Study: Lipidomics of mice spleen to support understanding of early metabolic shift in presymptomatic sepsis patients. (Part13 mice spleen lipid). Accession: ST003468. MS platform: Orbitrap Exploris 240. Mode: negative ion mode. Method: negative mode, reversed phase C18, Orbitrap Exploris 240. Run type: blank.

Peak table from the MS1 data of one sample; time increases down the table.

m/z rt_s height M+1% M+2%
313.238 47 2.7e4 - -
306.909 47 2.7e4 - -
249.150 47 2.5e4 - -
361.090 48 5.6e4 - -
523.970 48 5.4e4 - -
220.147 48 5.0e4 - -
311.223 48 4.6e4 - -
581.043 48 4.5e4 - -
239.129 48 4.1e4 - -
505.802 48 3.2e4 - -
447.063 48 2.8e4 - -
224.803 48 2.3e4 - -
515.939 49 4.8e4 - -
211.949 49 4.0e4 - -
250.847 49 3.0e4 - -
514.833 49 2.8e4 - -
409.930 49 5.1e4 - -
768.791 49 4.5e4 - -
278.828 49 2.3e4 - -
687.774 50 3.5e4 - -
214.783 50 3.5e4 - -
328.753 51 2.9e4 - -
307.936 51 2.8e4 - -
320.848 51 2.6e4 - -
248.960 52 3.1e4 - -
306.919 52 2.8e4 - -
595.121 52 2.7e4 - -
272.959 52 2.5e4 - -
227.492 52 2.5e4 - -
456.005 53 5.2e4 - -
520.832 53 4.8e4 - -
525.988 53 4.4e4 - -
435.948 53 4.3e4 - -
644.789 53 4.0e4 - -
507.983 53 4.0e4 - -
324.757 53 3.8e4 - -
492.832 53 3.4e4 - -
479.030 53 2.8e4 - -
301.863 53 2.6e4 - -
774.745 53 2.5e4 - -
299.026 53 2.4e4 - -
353.200 53 5.5e4 - -
497.034 53 4.4e4 - -
609.759 53 2.7e4 - -
210.943 53 2.7e4 - -
324.942 53 2.7e4 - -
501.859 53 2.7e4 - -
323.997 53 2.6e4 - -
758.766 53 2.6e4 - -
258.916 53 2.6e4 - -
387.097 53 2.5e4 - -
878.216 53 2.4e4 - -
550.799 53 2.4e4 - -
622.790 53 2.4e4 - -
588.819 54 3.8e4 - -
722.795 54 2.8e4 - -
415.031 54 2.5e4 - -
458.861 55 2.9e4 - -
304.902 55 2.5e4 - -
516.024 55 4.0e4 - -
307.936 55 2.5e4 - -
627.982 55 2.5e4 - -
304.926 55 2.3e4 - -
397.226 56 2.9e4 - -
507.993 56 2.3e4 - -
307.897 56 2.3e4 - -
389.892 57 3.0e4 - -
427.858 57 2.3e4 - -
579.064 57 4.5e4 - -
648.790 57 3.5e4 - -
285.207 57 3.3e4 - -
361.889 57 2.7e4 - -
219.950 57 2.6e4 - -
435.875 57 2.5e4 - -
680.757 57 2.4e4 - -
589.957 57 2.4e4 - -
587.959 58 3.7e4 - -
297.908 58 3.2e4 - -
603.810 58 2.8e4 - -
731.176 58 2.6e4 - -
487.071 59 4.3e4 - -
216.780 59 3.5e4 - -
744.140 59 2.8e4 - -
300.902 59 2.5e4 - -
505.996 59 5.0e4 - -
284.950 59 2.9e4 - -
223.899 59 2.8e4 - -
210.943 59 2.3e4 - -
635.759 60 3.5e4 - -
315.075 61 3.5e4 - -
441.937 61 3.0e4 - -
281.854 61 3.0e4 - -
496.103 61 2.8e4 - -
225.002 61 2.5e4 - -
273.918 61 2.8e4 - -
774.747 62 3.0e4 - -
690.778 62 2.6e4 - -
271.228 63 2.4e4 - -
513.169 63 2.4e4 - -
508.816 63 4.3e4 - -
